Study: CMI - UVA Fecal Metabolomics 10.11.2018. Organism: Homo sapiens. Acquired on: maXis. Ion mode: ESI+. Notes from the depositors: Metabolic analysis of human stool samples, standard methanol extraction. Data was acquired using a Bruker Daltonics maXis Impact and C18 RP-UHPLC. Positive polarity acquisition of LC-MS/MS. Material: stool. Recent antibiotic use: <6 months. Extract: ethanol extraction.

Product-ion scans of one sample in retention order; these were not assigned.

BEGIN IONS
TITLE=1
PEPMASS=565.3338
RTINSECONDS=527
81.0712 5
85.0677 7
142.0998 4
164.9834 5
184.0738 7
263.2401 5
282.2751 34
282.3080 6
309.3358 14
310.3115 13
315.1413 6
337.1003 7
496.3346 8
565.3354 100
END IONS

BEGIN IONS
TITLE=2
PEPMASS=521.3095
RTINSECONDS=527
109.0640 9
121.1005 8
124.0498 10
150.0896 10
183.0602 10
185.1733 8
212.8301 10
225.1116 8
228.0850 8
233.9170 13
338.1071 9
381.8450 9
475.3816 12
521.3151 100
END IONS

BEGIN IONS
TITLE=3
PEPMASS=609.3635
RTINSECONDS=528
87.0407 6
105.0710 5
117.0885 5
127.1581 6
183.0611 7
191.0698 5
199.0903 5
206.1348 6
228.1022 5
252.1674 6
257.1582 6
264.9553 6
497.2391 5
609.3586 100
END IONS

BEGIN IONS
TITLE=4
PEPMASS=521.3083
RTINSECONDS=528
111.0826 10
154.8292 9
190.9465 11
194.0869 9
195.1067 10
207.1530 12
231.0567 12
300.9672 9
302.0604 13
356.1808 10
383.2487 12
409.1828 24
463.2479 10
521.3110 100
END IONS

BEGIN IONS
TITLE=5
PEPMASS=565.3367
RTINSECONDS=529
97.1000 12
147.1173 7
235.2041 7
263.2426 9
282.2843 32
299.3060 12
300.3140 14
302.2093 10
309.3243 8
327.3383 17
337.1033 8
438.7873 9
447.2996 13
565.3339 100
END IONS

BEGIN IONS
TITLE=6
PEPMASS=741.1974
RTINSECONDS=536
108.0851 33
117.0905 53
149.0409 25
167.0585 47
175.1300 22
233.1718 22
239.0934 37
281.0522 25
299.0638 100
300.0605 36
301.0602 35
355.0654 19
359.0337 33
429.0897 35
END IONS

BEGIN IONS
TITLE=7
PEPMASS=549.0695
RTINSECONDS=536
81.0675 12
87.0423 35
97.0675 19
99.0783 43
108.0858 25
115.0760 18
117.0889 100
157.1221 12
175.1331 37
232.9223 11
274.0275 12
295.2798 15
330.8229 11
351.3295 18
END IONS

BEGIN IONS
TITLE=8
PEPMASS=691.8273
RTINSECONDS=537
81.0309 71
87.0436 54
99.0805 56
108.0871 84
115.0778 30
117.0914 100
137.1063 73
166.1292 37
175.1339 60
186.1254 39
195.1501 33
195.8072 28
447.2962 41
505.3372 32
END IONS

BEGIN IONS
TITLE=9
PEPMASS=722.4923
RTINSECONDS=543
327.0755 22
383.1400 27
384.1489 12
439.2046 66
440.2069 17
495.2609 44
496.2717 17
551.3270 17
607.4000 20
608.3981 19
663.4537 100
664.4617 20
665.4533 9
685.4439 21
END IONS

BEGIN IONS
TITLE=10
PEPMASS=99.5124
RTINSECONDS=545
78.9992 28
88.0042 100
88.9982 12
97.0104 77
98.0072 77
END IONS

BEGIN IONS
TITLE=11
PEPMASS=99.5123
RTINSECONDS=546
78.9995 12
79.9966 8
83.9972 25
88.0040 100
89.0024 7
89.8852 4
97.0101 82
98.0043 12
END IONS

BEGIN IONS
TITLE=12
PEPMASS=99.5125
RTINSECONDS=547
88.0037 76
89.0007 17
89.0322 5
93.9973 3
97.0098 100
98.0079 5
END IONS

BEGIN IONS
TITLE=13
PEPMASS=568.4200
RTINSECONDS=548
87.0453 24
99.0807 24
108.0862 34
115.0756 22
117.0907 63
118.0949 18
137.1036 14
157.1233 21
175.1328 17
233.1729 11
282.2810 25
310.3159 12
565.3358 100
566.3375 47
END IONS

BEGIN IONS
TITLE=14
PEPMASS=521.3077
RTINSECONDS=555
123.0806 6
149.0389 5
165.9902 7
223.0774 9
225.0404 6
225.2524 5
231.0188 5
248.9859 6
285.8218 6
299.0854 11
323.1851 6
350.7049 7
477.4016 6
521.3118 100
END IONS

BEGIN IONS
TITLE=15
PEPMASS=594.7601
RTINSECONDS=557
81.0310 48
87.0458 29
99.0804 43
108.0859 54
115.0748 17
117.0913 65
137.1091 23
166.1306 36
175.1310 18
215.1456 18
233.1776 23
310.3106 100
448.3002 17
505.3325 21
END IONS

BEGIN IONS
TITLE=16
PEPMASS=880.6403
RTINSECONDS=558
87.0417 18
97.0654 12
99.0791 22
101.0969 33
108.0851 52
115.0759 36
117.0907 100
137.1085 36
166.1265 18
175.1344 89
233.1744 45
262.2004 13
291.2182 21
407.3104 15
END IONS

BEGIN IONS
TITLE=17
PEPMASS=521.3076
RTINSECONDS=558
170.0558 8
183.0627 8
192.0139 5
223.0613 5
227.0832 5
243.8813 5
265.1703 5
297.1312 7
299.0563 8
379.9182 5
380.1219 5
458.9517 5
519.3788 6
521.3076 100
END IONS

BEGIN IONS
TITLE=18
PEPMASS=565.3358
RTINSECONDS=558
137.1056 4
139.0377 6
140.0423 4
167.1522 5
170.0612 4
216.0660 5
257.0727 5
281.2945 5
282.2791 13
309.3199 6
310.3084 15
327.3392 9
328.0919 5
565.3366 100
END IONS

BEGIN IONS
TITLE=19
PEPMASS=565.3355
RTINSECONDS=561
108.0847 10
201.8655 5
235.1358 7
243.0843 6
281.2989 5
282.2832 18
283.2853 7
299.3059 6
310.3083 24
311.3211 13
327.3258 5
422.0767 5
551.8378 5
565.3354 100
END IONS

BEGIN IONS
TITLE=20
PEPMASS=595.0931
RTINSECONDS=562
81.0303 53
87.0447 59
99.0804 52
108.0864 83
115.0733 21
117.0896 100
137.1047 32
157.1063 21
166.1289 50
233.1740 24
310.3129 40
389.2535 25
447.2925 43
505.3376 24
END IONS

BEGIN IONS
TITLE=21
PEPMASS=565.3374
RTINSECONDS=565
95.0095 2
96.0564 2
97.1090 3
264.2699 2
282.2822 10
299.2935 2
300.3046 4
310.3117 10
311.3150 4
327.3379 4
337.1101 2
507.2657 2
519.3223 3
565.3365 100
END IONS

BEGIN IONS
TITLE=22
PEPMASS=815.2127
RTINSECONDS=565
115.0766 22
117.0914 24
149.0449 27
207.0291 25
221.0863 20
225.0458 18
239.0971 49
267.0016 46
281.0510 34
285.0124 18
299.0652 58
300.0622 36
355.0739 100
429.0888 19
END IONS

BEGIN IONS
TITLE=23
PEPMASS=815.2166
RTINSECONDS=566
149.0450 40
225.0434 49
239.0963 71
240.0974 28
267.0005 27
285.0090 28
299.0631 100
300.0655 21
301.0602 20
355.0726 98
356.0713 47
357.0684 22
359.0294 34
415.0440 20
END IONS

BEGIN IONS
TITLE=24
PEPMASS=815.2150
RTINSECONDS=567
117.0907 37
149.0453 20
167.0560 24
221.0836 13
225.0432 36
239.0976 48
281.0533 17
285.0137 19
299.0603 83
300.0606 16
355.0696 100
356.0737 48
359.0297 24
429.0893 25
END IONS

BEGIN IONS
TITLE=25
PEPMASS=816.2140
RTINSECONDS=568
91.0602 17
149.0449 19
167.0545 17
225.0405 29
239.0969 20
267.0004 20
283.0298 20
285.0099 22
299.0607 79
300.0586 19
355.0718 100
356.0709 26
359.0349 20
418.9949 17
END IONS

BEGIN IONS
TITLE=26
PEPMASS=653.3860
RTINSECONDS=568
132.1064 3
175.1330 3
260.9366 3
267.2741 3
287.0180 3
291.0781 3
331.1384 3
337.1057 58
338.1103 26
365.1440 3
405.3819 3
477.0063 3
581.2977 3
653.3860 100
END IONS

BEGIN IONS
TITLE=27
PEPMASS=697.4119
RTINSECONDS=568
81.0314 7
87.0430 7
108.0808 4
117.0917 4
145.0271 4
157.1194 4
215.1436 7
251.0904 5
496.8383 5
554.8771 5
651.4376 4
694.4699 4
695.2121 7
697.4136 100
END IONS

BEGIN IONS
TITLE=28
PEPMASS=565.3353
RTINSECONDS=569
138.0954 5
153.0561 5
155.1346 4
171.0585 4
199.0632 4
227.0905 4
281.2683 4
281.3016 10
282.2805 16
310.3127 14
315.9958 6
327.3450 5
453.2021 4
565.3366 100
END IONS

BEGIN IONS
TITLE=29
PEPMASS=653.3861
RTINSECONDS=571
117.9635 4
123.0690 4
193.0801 4
240.2714 4
255.7586 4
265.2759 4
271.1537 4
309.2250 3
337.1059 78
338.1109 19
409.1322 4
481.4344 4
634.6556 5
653.3917 100
END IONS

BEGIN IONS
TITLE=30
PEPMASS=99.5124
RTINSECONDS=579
78.9985 15
79.9979 10
82.9380 11
84.9442 6
88.0044 35
97.0100 100
98.0060 38
END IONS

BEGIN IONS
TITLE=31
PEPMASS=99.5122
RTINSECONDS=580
83.9945 12
88.0052 100
89.0036 22
92.9471 8
97.0080 80
98.0063 15
END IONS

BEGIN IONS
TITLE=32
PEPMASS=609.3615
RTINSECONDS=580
87.0444 8
99.0806 11
101.0960 6
108.0876 26
117.0914 26
175.1397 6
184.0680 5
228.0966 5
233.1769 9
259.1190 6
345.1653 5
606.3961 5
607.2887 5
609.3618 100
END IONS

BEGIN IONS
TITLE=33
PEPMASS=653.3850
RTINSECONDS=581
100.0138 3
113.0588 6
117.0965 3
143.0733 3
151.0776 3
174.1331 3
214.1216 4
264.2718 8
337.1059 60
338.1062 12
447.2245 3
567.6349 3
632.6445 3
653.3921 100
END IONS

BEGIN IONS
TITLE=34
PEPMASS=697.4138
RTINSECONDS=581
89.0635 4
115.0758 6
125.0418 3
132.1022 4
175.1330 10
211.0997 4
237.1109 4
253.9047 4
274.8686 5
279.1283 4
359.0269 4
580.0633 4
695.3324 4
697.4097 100
END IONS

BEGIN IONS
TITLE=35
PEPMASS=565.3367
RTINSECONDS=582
83.0848 4
111.0793 5
115.0742 5
121.1031 7
123.0433 4
167.0703 5
184.0720 5
265.2543 17
266.2696 5
281.2920 5
282.2803 13
310.3104 8
529.4962 4
565.3380 100
END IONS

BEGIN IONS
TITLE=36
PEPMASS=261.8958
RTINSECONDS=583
117.9580 21
132.8349 16
170.9943 19
212.8818 20
216.8841 20
233.9050 42
234.9030 18
243.8834 49
244.8927 16
246.1005 19
251.9125 100
253.9030 22
256.8923 41
261.8932 54
END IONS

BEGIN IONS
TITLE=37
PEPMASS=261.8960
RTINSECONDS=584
116.9776 24
118.9656 33
174.8641 19
210.8884 25
217.8897 20
220.8749 28
228.8966 30
233.9035 90
238.0111 18
238.8798 50
245.8767 24
251.9064 34
256.8906 20
261.8937 100
END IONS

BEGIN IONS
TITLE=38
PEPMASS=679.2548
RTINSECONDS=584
135.0780 7
193.1228 9
225.0419 7
231.8809 8
278.0407 7
288.8514 10
329.1603 8
337.1077 34
338.1082 13
339.2199 11
365.1380 100
366.1440 19
648.0811 8
677.4281 8
END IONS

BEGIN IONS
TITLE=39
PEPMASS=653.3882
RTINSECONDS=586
99.0821 12
199.0898 5
215.1312 4
264.2712 12
331.1379 4
337.1073 79
338.1085 17
343.9534 4
541.2629 4
614.6220 7
632.6298 4
633.6489 6
650.4312 7
653.3888 100
END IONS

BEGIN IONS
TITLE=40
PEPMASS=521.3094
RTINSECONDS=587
123.0843 13
142.0843 6
149.0487 8
167.0562 9
173.0813 5
223.0611 7
225.0470 15
239.1053 6
283.0316 8
287.1089 7
300.0664 8
347.2589 6
353.2587 6
521.3103 100
END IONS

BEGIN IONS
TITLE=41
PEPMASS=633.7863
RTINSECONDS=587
81.0316 42
87.0424 63
99.0801 68
108.0856 100
115.0752 52
117.0906 100
137.1068 92
157.1070 34
157.1228 59
166.1286 63
175.1346 80
186.1273 34
233.1748 80
621.4189 35
END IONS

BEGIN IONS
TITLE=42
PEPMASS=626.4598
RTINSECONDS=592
87.0445 33
99.0813 33
101.0955 8
108.0872 77
115.0756 25
117.0911 100
118.0965 9
137.1067 28
157.1247 9
175.1365 50
197.1570 7
233.1789 25
623.0283 8
624.0295 11
END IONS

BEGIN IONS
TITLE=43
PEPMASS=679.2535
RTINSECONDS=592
91.0573 6
117.0908 11
149.0432 7
221.0855 5
279.1080 7
337.1070 55
338.1025 9
365.1357 100
366.1409 30
445.0776 5
510.6052 6
676.4563 5
676.6288 6
677.4369 10
END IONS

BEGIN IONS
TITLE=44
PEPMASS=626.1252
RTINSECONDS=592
87.0428 52
99.0800 30
101.0997 18
108.0860 100
115.0762 30
117.0906 62
118.0929 20
135.1055 6
137.0134 6
137.1078 27
175.1332 43
233.1793 17
309.2306 8
623.0338 21
END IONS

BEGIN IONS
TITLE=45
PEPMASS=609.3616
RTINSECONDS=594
171.8668 2
175.1321 3
199.0630 2
229.1098 2
234.8359 2
265.1089 2
308.2980 3
310.3056 3
323.1538 3
327.1376 2
329.1515 3
331.1532 2
607.2897 3
609.3626 100
END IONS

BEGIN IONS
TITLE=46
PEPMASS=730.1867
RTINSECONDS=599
81.0313 59
87.0422 33
99.0825 52
108.0862 41
115.0759 46
117.0920 100
137.1050 52
157.1219 28
166.1304 71
175.1318 45
186.1270 28
447.2839 31
563.3772 37
621.4221 42
END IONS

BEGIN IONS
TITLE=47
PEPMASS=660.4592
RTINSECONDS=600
81.0309 100
117.0915 40
175.1295 39
186.1253 50
273.1866 53
342.2203 36
380.2491 47
409.2636 67
409.7740 43
438.2914 72
447.2934 42
496.3322 48
505.3252 37
583.8987 36
END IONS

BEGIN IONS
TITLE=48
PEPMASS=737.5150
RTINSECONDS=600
80.9459 68
81.0331 100
99.0805 90
101.0985 60
331.2037 60
389.2567 65
409.2722 67
438.2864 95
447.2979 87
467.3167 74
496.3315 100
496.8346 68
583.3972 63
583.8873 71
END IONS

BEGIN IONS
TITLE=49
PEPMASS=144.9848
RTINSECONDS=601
103.9576 10
105.9568 2
121.9678 100
123.9660 12
131.9645 20
133.9603 4
144.9846 25
END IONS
